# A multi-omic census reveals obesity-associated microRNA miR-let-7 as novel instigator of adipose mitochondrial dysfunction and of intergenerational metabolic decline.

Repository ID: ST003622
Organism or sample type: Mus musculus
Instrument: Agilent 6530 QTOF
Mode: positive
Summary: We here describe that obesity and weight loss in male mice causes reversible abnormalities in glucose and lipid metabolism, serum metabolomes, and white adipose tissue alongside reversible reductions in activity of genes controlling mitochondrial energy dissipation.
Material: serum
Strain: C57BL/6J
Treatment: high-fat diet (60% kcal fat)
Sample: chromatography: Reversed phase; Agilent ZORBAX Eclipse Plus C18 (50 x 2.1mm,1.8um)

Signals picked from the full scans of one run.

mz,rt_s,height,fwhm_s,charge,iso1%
267.145,261,6.8e2,4,-,-
263.080,261,6.7e2,5,-,-
668.689,261,9.9e2,3,-,-
90.009,261,7.2e2,8,-,-
499.199,261,7.0e2,2,-,-
276.064,261,4.2e3,2,-,-
765.376,261,4.1e3,2,1,30
192.101,261,1.5e3,2,-,-
809.188,261,1.2e3,2,-,-
113.963,261,8.0e2,3,-,-
344.680,262,3.8e3,2,-,-
345.189,262,1.4e3,2,-,-
167.013,262,1.2e3,8,-,-
421.174,262,1.0e3,2,-,-
709.280,262,6.9e2,2,-,-
182.985,262,4.0e3,20,1,12
401.275,262,1.7e3,2,-,-
125.059,262,1.6e3,2,-,-
808.931,262,1.0e3,3,2,71
98.984,262,8.0e2,14,-,-
199.092,262,7.4e2,3,-,-
377.177,262,3.8e3,2,-,-
744.146,262,2.4e3,2,2,59
207.066,262,1.9e3,2,-,-
743.896,262,1.8e3,2,2,139
992.192,262,1.3e3,2,-,-
178.123,262,1.1e3,10,-,-
364.181,262,9.9e2,2,-,-
231.109,262,9.6e2,3,-,-
831.192,262,9.4e2,2,-,-
694.148,262,8.7e2,2,-,-
391.159,263,2.7e3,2,-,-
830.943,263,1.4e3,2,-,-
567.116,263,1.1e3,2,-,-
882.420,263,9.3e2,1,-,-
774.708,263,8.2e2,2,-,-
312.144,263,8.1e2,2,-,-
415.252,263,4.1e3,2,-,-
289.128,263,3.1e3,2,-,-
430.721,263,2.9e3,2,2,45
284.170,263,2.6e3,2,-,-
188.069,263,1.5e3,2,-,-
775.030,263,1.2e3,2,-,-
226.142,263,1.1e3,2,-,-
664.753,263,9.7e2,2,-,-
423.749,263,9.2e2,2,-,-
385.761,263,3.5e3,2,-,-
356.190,263,3.4e3,3,1,28
453.209,263,2.7e3,3,-,-
581.785,263,1.4e3,2,-,-
145.047,263,1.1e3,12,-,-
770.513,263,1.1e3,1,1,67
416.231,263,1.1e3,2,-,-
792.494,263,9.5e2,2,-,-
345.992,263,9.4e2,2,-,-
664.954,263,9.2e2,2,-,-
581.280,263,8.7e2,2,-,-
830.700,263,8.5e2,3,-,-
76.040,263,8.0e2,2,-,-
134.060,264,1.8e3,2,-,-
257.099,264,1.6e3,2,-,-
339.165,264,1.0e3,1,-,-
106.086,264,2.0e3,20,-,-
476.273,264,1.6e3,2,-,-
308.963,264,1.3e3,3,-,-
102.128,264,7.6e2,5,-,-
419.319,264,6.9e2,3,-,-
77.040,264,6.7e2,4,-,-
358.187,264,2.9e3,2,-,-
114.127,264,2.6e3,2,-,-
732.377,264,2.4e3,2,1,37
737.330,264,1.7e3,3,1,35
306.140,264,1.1e3,2,-,-
257.979,264,1.1e3,3,-,-
100.157,264,8.1e2,3,-,-
156.043,264,8.1e2,6,-,-
642.384,264,6.9e2,1,-,-
380.165,265,1.9e3,1,-,-
105.034,265,1.8e3,4,-,-
784.416,265,1.3e3,5,-,-
715.350,265,1.0e3,3,-,-
479.689,265,3.9e3,2,2,48
535.605,265,2.8e3,2,3,80
572.719,265,2.4e3,2,2,49
175.035,265,2.3e3,3,-,-
958.368,265,1.8e3,2,1,54
358.679,265,1.2e3,2,-,-
940.884,265,1.1e3,3,-,-
370.168,265,1.0e3,3,-,-
940.688,265,9.5e2,3,-,-
334.222,265,7.9e2,1,-,-
183.100,265,7.5e2,7,-,-
429.234,265,2.4e3,2,-,-
242.062,265,1.4e3,2,-,-
813.896,265,1.3e3,2,2,98
226.013,265,1.2e3,4,-,-
941.087,265,9.6e2,2,-,-
116.071,265,9.0e2,2,-,-
198.071,265,8.0e2,2,-,-
467.191,266,2.7e3,2,-,-
784.236,266,1.6e3,3,2,48
253.119,266,1.5e3,2,-,-
955.413,266,1.4e3,2,-,-
226.018,266,1.3e3,4,-,-
175.130,266,1.2e3,4,-,-
263.173,266,1.1e3,2,-,-
784.568,266,7.7e2,3,-,-
213.111,266,1.3e3,3,-,-
478.214,266,1.0e3,2,-,-
319.174,266,3.6e3,2,-,-
167.032,266,2.4e3,1,-,-
297.189,266,1.3e3,1,-,-
154.967,266,8.5e2,22,-,-
421.204,267,2.6e3,2,-,-
670.385,267,1.6e3,2,-,-
497.229,267,1.4e3,2,-,-
309.133,267,1.0e3,4,-,-
147.075,267,7.2e2,6,-,-
459.280,267,1.9e3,2,-,-
332.209,267,7.8e2,4,-,-
391.184,267,4.3e3,2,2,48
231.101,267,1.6e3,4,-,-
380.194,267,1.5e3,2,2,69
59.051,267,1.5e3,4,-,-
145.049,267,9.0e2,2,-,-
781.358,267,7.8e2,1,-,-
210.170,268,3.6e3,5,-,-
140.068,268,2.3e3,12,-,-
144.983,268,1.5e3,14,-,-
178.121,268,9.8e2,5,-,-
223.989,268,9.7e2,7,-,-
465.194,268,7.9e2,3,-,-
117.091,268,2.6e3,4,-,-
430.227,268,2.1e3,2,-,-
435.185,268,1.6e3,2,-,-
516.303,268,1.4e3,2,-,-
277.098,268,1.3e3,4,-,-
374.230,268,1.1e3,2,-,-
103.040,268,7.3e2,4,-,-
519.117,268,7.3e2,2,-,-
238.105,268,7.0e2,3,-,-
298.128,268,3.5e3,2,-,-
125.987,268,2.8e3,27,-,-
405.175,269,3.1e3,2,-,-
115.076,269,1.3e3,5,-,-
204.124,269,7.6e2,4,-,-
883.288,269,3.3e3,4,-,-
757.384,269,3.2e3,3,-,-
757.241,269,2.2e3,3,-,-
883.950,269,1.8e3,3,-,-
188.075,269,1.2e3,2,-,-
136.052,269,1.1e3,4,-,-
491.284,269,4.3e3,3,-,-
883.612,269,3.4e3,3,-,-
883.121,269,2.2e3,4,3,222
757.101,269,2.2e3,2,-,-
517.225,269,1.6e3,2,-,-
511.219,269,1.5e3,2,-,-
473.257,269,1.1e3,2,-,-
171.099,269,9.8e2,6,-,-
199.093,269,8.0e2,2,-,-
410.718,270,3.5e3,2,2,44
413.196,270,2.9e3,2,2,36
757.528,270,2.3e3,3,-,-
333.154,270,1.3e3,3,-,-
882.950,270,9.2e2,2,-,-
263.069,270,1.3e3,2,-,-
328.196,270,1.3e3,4,-,-
155.011,270,1.0e3,3,-,-
259.041,270,9.3e2,2,-,-
120.080,270,9.2e2,3,-,-
922.363,270,8.7e2,3,-,-
397.077,270,7.9e2,1,-,-
525.288,270,4.2e3,2,-,-
275.012,270,3.5e3,2,-,-
202.049,270,2.9e3,2,-,-
883.278,270,2.7e3,4,2,85
599.342,270,2.0e3,2,-,-
403.090,270,1.2e3,2,-,-
231.021,270,1.2e3,2,-,-
1044.427,270,1.1e3,1,1,55
541.261,270,8.8e2,2,-,-
503.304,270,8.7e2,2,-,-
212.013,270,7.3e2,2,-,-
250.027,270,6.8e2,3,-,-
465.230,271,1.1e3,2,-,-
303.154,271,1.0e3,3,-,-
460.275,271,3.6e3,2,-,-
235.056,271,2.2e3,2,-,-
101.078,271,1.3e3,26,-,-
194.140,271,1.1e3,3,-,-
254.137,271,2.5e3,2,1,19
514.230,271,2.4e3,2,1,39
216.134,271,1.4e3,3,-,-
798.975,271,1.2e3,2,-,-
84.961,271,7.6e2,16,-,-
504.263,271,7.5e2,3,-,-
931.644,272,1.2e3,2,3,143
102.128,272,1.1e3,9,-,-
169.119,272,8.7e2,3,-,-
